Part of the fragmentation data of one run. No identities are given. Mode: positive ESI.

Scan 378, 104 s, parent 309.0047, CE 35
strong (>30%): 245.038 280.994 266.917
medium (5-30%): 203.004 246.143 265.875 280.023 201.983 243.995 209.210 210.226 176.038
weak (<5%): 175.077

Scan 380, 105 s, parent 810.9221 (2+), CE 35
strong (>30%): 736.438 680.051 737.149
medium (5-30%): 1164.515 722.560 787.799 788.542 1165.497 665.987 793.114 1065.434 1221.506 727.683 680.891

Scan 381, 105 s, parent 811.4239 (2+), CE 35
strong (>30%): 736.946 680.612
medium (5-30%): 788.534 679.962 1165.579 722.980 666.224 793.602 737.933 1164.408 1222.551 1166.495 1066.504 727.925

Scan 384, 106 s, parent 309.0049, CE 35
strong (>30%): 281.063 245.048 266.985
medium (5-30%): 203.114 246.015 280.153 244.180 265.972 202.073 210.236 209.141 176.033
weak (<5%): 174.979

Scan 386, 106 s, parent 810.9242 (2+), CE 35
strong (>30%): 736.319 736.977 680.028
medium (5-30%): 1164.530 788.106 722.516 1065.370 665.861 1165.557 793.221 666.601 1221.456 680.902 1222.538

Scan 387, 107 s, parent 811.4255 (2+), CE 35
strong (>30%): 736.762 680.213 737.487
medium (5-30%): 1165.523 788.346 680.929 666.190 793.675 789.057 722.777 1164.537 1066.426 1222.478 1166.508

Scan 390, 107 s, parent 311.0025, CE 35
strong (>30%): 283.006 247.084 268.946
medium (5-30%): 245.099 246.222 204.968 282.153 267.911 248.100 202.998 203.994 209.188 178.091
weak (<5%): 210.147

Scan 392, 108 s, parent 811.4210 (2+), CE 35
strong (>30%): 737.137 680.243
medium (5-30%): 736.442 722.969 1165.558 788.334 680.911 666.207 1066.530 1164.632 793.506 788.952 1166.550 1222.553

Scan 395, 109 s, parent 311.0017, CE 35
strong (>30%): 283.055 247.073 268.954
medium (5-30%): 245.171 205.009 268.043 246.194 282.008 248.145 203.998 209.188 203.076 210.101
weak (<5%): 202.052

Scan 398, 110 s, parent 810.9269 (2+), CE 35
strong (>30%): 736.540 680.494 679.800
medium (5-30%): 1164.434 788.111 666.063 722.463 737.427 793.191 1065.397 1165.589 1221.525
weak (<5%): 994.348 727.592

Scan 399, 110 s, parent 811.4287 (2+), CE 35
strong (>30%): 736.730 680.248 737.377
medium (5-30%): 788.557 1165.487 680.916 666.149 722.747 1222.572 1066.451 728.134 794.045 1164.433 1166.435

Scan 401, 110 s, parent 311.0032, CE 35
strong (>30%): 283.022 247.123 268.941 245.124
medium (5-30%): 204.967 267.892 282.153 246.164 248.190 210.113 209.137 202.956 203.992

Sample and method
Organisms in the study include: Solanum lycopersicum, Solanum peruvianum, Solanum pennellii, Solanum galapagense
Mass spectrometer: LTQ-FT (Thermo Fisher Scientific)
This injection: cultivar: Furikoma; organism: Solanum lycopersicum; tissue: fruit
Study: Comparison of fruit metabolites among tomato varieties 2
